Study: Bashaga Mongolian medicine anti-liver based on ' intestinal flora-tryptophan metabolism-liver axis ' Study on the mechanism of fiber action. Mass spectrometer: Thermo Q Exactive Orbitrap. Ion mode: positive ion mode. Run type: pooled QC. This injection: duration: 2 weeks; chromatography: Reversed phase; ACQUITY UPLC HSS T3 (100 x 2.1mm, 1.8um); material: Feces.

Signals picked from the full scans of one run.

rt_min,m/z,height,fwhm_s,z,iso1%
0.07,176.9596,1.1e6,58,-,-
0.07,149.9406,9.9e5,56,-,-
0.07,131.9301,9.9e5,10,-,-
0.07,199.9756,6.5e5,56,-,-
0.07,248.9012,5.2e5,15,-,-
0.07,151.9377,3.3e5,56,-,-
0.07,270.8869,1.4e5,17,-,-
0.61,130.1593,6.8e5,13,-,-
0.72,139.9635,2.0e6,26,-,-
0.72,155.9749,1.1e6,60,-,-
0.72,107.9510,8.2e5,43,-,-
0.72,178.9910,5.2e5,58,-,-
0.72,141.9543,1.5e5,39,-,-
0.75,131.9301,7.5e5,47,-,-
0.75,139.9881,3.4e5,41,-,-
0.97,145.0096,9.2e5,6,-,-
0.97,257.9366,6.1e5,13,-,-
0.97,227.9445,3.4e5,15,-,-
1.00,112.1126,1.2e6,13,-,-
1.00,221.9309,1.2e6,13,-,-
1.00,217.0047,1.0e6,8,-,-
1.00,128.0261,9.7e5,8,-,-
1.00,244.9471,9.2e5,13,-,-
1.00,249.9259,7.3e5,13,-,-
1.00,230.8902,6.5e5,10,-,-
1.00,272.9422,6.0e5,10,-,-
1.00,119.0306,5.4e5,10,-,-
1.00,116.9888,5.0e5,6,-,-
1.00,290.9136,2.3e5,15,-,-
1.04,142.0352,2.2e6,10,-,-
1.04,416.9167,2.0e6,6,1,32
1.04,372.9444,1.9e6,8,-,-
1.04,302.9362,1.8e6,10,1,16
1.04,468.9144,1.8e6,6,-,-
1.04,330.9311,1.7e6,10,-,-
1.04,263.0100,1.7e6,8,-,-
1.04,245.9950,1.7e6,8,-,-
1.04,124.0415,1.6e6,8,-,-
1.04,269.9488,1.4e6,8,-,-
1.04,270.9452,1.4e6,8,-,-
1.04,120.9812,1.3e6,8,-,-
1.04,167.0130,1.3e6,8,-,-
1.04,174.0251,1.3e6,8,-,-
1.04,258.9638,1.2e6,10,-,-
1.04,184.9601,1.2e6,8,-,-
1.04,348.9418,1.2e6,10,-,-
1.04,284.9257,1.1e6,10,-,-
1.04,214.9177,1.1e6,10,-,-
1.04,183.9633,1.1e6,8,-,-
1.04,382.9283,1.0e6,8,-,-
1.04,248.9008,1.0e6,13,-,-
1.04,232.9284,9.8e5,8,-,-
1.04,214.0049,9.1e5,8,-,-
1.04,260.0104,8.8e5,13,-,-
1.04,306.9667,8.6e5,10,-,-
1.04,332.9641,8.5e5,8,-,-
1.04,373.9452,8.1e5,8,-,-
1.04,156.0507,7.9e5,8,-,-
1.04,242.9509,7.9e5,10,-,-
1.04,162.9941,7.8e5,8,-,-
1.04,484.8921,7.2e5,8,-,-
1.04,423.9551,6.9e5,8,-,-
1.04,129.9793,6.8e5,8,-,-
1.04,108.9618,6.7e5,8,-,-
1.04,145.0348,6.0e5,8,-,-
1.04,204.9684,6.0e5,8,-,-
1.04,124.0248,5.5e5,8,-,-
1.04,300.8976,4.9e5,13,-,-
1.04,119.0195,4.8e5,10,-,-
1.04,170.0412,2.4e5,8,-,-
1.04,149.9530,2.2e5,19,-,-
1.04,188.9559,2.1e5,8,-,-
1.04,174.9761,1.9e5,10,-,-
1.07,129.1389,1.9e6,15,-,-
1.07,110.0133,1.8e6,8,-,-
1.07,126.1029,1.4e6,6,-,-
1.07,246.9788,8.8e5,13,-,-
1.07,147.1493,8.7e5,6,-,-
1.07,318.9086,8.6e5,13,-,-
1.07,133.0348,7.1e5,8,-,-
1.07,160.0457,6.1e5,10,-,-
1.07,312.9205,5.9e5,8,-,-
1.07,251.9515,5.9e5,13,-,-
1.07,385.8758,5.2e5,8,-,-
1.07,162.0076,5.0e5,8,-,-
1.07,272.9030,4.9e5,10,-,-
1.07,317.9008,4.8e5,10,-,-
1.07,110.0149,4.3e5,8,-,-
1.07,114.0404,4.0e5,8,-,-
1.07,128.0581,3.8e5,8,-,-
1.07,250.9393,2.6e5,8,-,-
1.11,205.1913,1.4e6,6,-,-
1.11,215.0880,8.8e5,8,-,-
1.11,161.1287,7.2e5,17,-,-
1.11,129.1025,7.1e5,6,-,-
1.11,200.1507,4.3e5,6,-,-
1.11,174.1604,4.2e5,8,-,-
1.11,109.0766,3.8e5,6,-,-
1.14,168.0770,1.7e6,13,-,-
1.18,171.1494,2.1e6,13,-,-
1.18,239.1505,1.1e6,13,-,-
1.18,139.9149,1.0e6,9,-,-
1.18,156.1499,6.4e5,8,-,-
1.18,110.0718,6.1e5,13,-,-
1.18,290.2076,3.6e5,15,-,-
1.18,170.0927,3.4e5,13,-,-
1.21,182.0928,1.4e6,13,-,-
1.21,135.9457,2.4e5,11,-,-
1.21,160.9728,2.1e5,15,-,-
1.21,176.9722,2.0e5,9,-,-
1.25,269.1611,2.1e6,10,1,13
1.25,106.0504,1.9e6,8,-,-
1.25,273.1447,1.6e6,13,1,20
1.25,304.1506,1.5e6,13,-,-
1.25,309.1658,1.3e6,17,-,-
1.25,291.1552,1.3e6,13,-,-
1.25,134.0451,1.1e6,8,-,-
1.25,392.1667,8.3e5,10,-,-
1.25,272.1972,5.5e5,13,-,-
1.25,280.1297,4.5e5,8,-,-
1.25,194.1390,4.4e5,10,-,-
1.25,318.1298,3.6e5,8,-,-
1.25,288.1193,3.2e5,15,-,-
1.25,337.1719,3.1e5,8,-,-
1.25,232.1408,3.1e5,11,-,-
1.25,274.1400,2.6e5,10,-,-
1.28,187.1444,2.2e6,10,-,-
1.28,224.1131,2.1e6,10,-,-
1.28,167.0739,2.1e6,8,-,-
1.28,132.0658,2.1e6,12,-,-
1.28,193.1186,2.0e6,8,-,-
1.28,262.0496,1.8e6,13,-,-
1.28,131.9301,1.2e6,8,-,-
1.28,303.1553,1.0e6,10,-,-
1.28,149.9406,1.0e6,8,-,-
1.28,321.1296,8.4e5,10,-,-
1.28,255.1453,7.3e5,8,-,-
1.28,246.1565,7.1e5,8,-,-
1.28,230.1866,7.1e5,10,-,-
1.28,222.1345,7.0e5,18,-,-
1.28,276.1669,6.7e5,8,-,-
1.28,286.1763,6.3e5,8,-,-
1.28,272.1243,6.2e5,10,-,-
1.28,175.1444,6.2e5,13,-,-
1.28,293.1709,5.2e5,13,-,-
1.28,216.0634,4.7e5,8,-,-
1.28,349.1610,4.5e5,6,-,-
1.28,136.0970,4.4e5,6,-,-
1.28,166.1076,4.1e5,8,-,-
1.28,244.1295,3.6e5,13,-,-
1.28,240.0981,3.3e5,10,-,-
1.28,242.1864,3.2e5,8,-,-
1.28,275.1716,3.2e5,8,-,-
1.28,336.1403,2.7e5,8,-,-
1.28,269.1248,2.3e5,10,-,-
1.32,208.0306,2.2e6,10,-,-
1.32,399.1449,2.2e6,8,-,-
1.32,198.0853,2.1e6,8,-,-
1.32,180.0869,1.9e6,14,-,-
1.32,200.0444,1.9e6,10,-,-
1.32,192.0556,1.7e6,8,-,-
1.32,199.0253,1.6e6,10,-,-
1.32,282.0873,1.6e6,8,-,-
1.32,288.2284,1.6e6,12,-,-
1.32,272.9636,1.5e6,8,-,-
1.32,258.1098,1.4e6,10,-,-
1.32,134.0603,1.4e6,8,-,-
1.32,302.1712,1.4e6,8,1,33
1.32,249.1270,1.4e6,8,-,-
1.32,415.0536,1.3e6,10,-,-
1.32,260.1971,1.2e6,10,-,-
1.32,275.1602,1.2e6,14,-,-
1.32,233.9824,1.2e6,12,-,-
1.32,305.1248,1.1e6,10,-,-
1.32,192.1232,1.0e6,12,-,-
1.32,233.0634,9.8e5,8,-,-
1.32,194.1026,9.1e5,10,-,-
1.32,333.1659,8.9e5,10,-,-
1.32,239.1392,8.8e5,8,-,-
1.32,216.9797,8.6e5,14,-,-
1.32,316.1030,8.6e5,8,-,-
1.32,143.0192,8.4e5,10,-,-
1.32,363.1766,8.4e5,8,-,-
1.32,382.0434,7.4e5,8,-,-
1.32,214.1188,7.4e5,8,-,-
1.32,302.1350,7.4e5,21,-,-
1.32,247.1654,7.2e5,16,-,-
1.32,229.1549,7.2e5,10,-,-
1.32,234.1087,6.8e5,14,-,-
1.32,196.1083,6.8e5,8,-,-
1.32,253.0006,6.6e5,10,-,-
1.32,215.9719,6.2e5,12,-,-
1.32,261.1448,6.0e5,8,-,-
1.32,167.0818,5.9e5,8,-,-
1.32,262.1400,5.7e5,12,-,-
1.32,217.1550,5.4e5,10,-,-
1.32,279.0004,5.4e5,10,-,-
1.32,158.0927,5.4e5,15,-,-
1.32,252.9564,4.8e5,8,-,-
1.32,239.1140,4.7e5,6,-,-
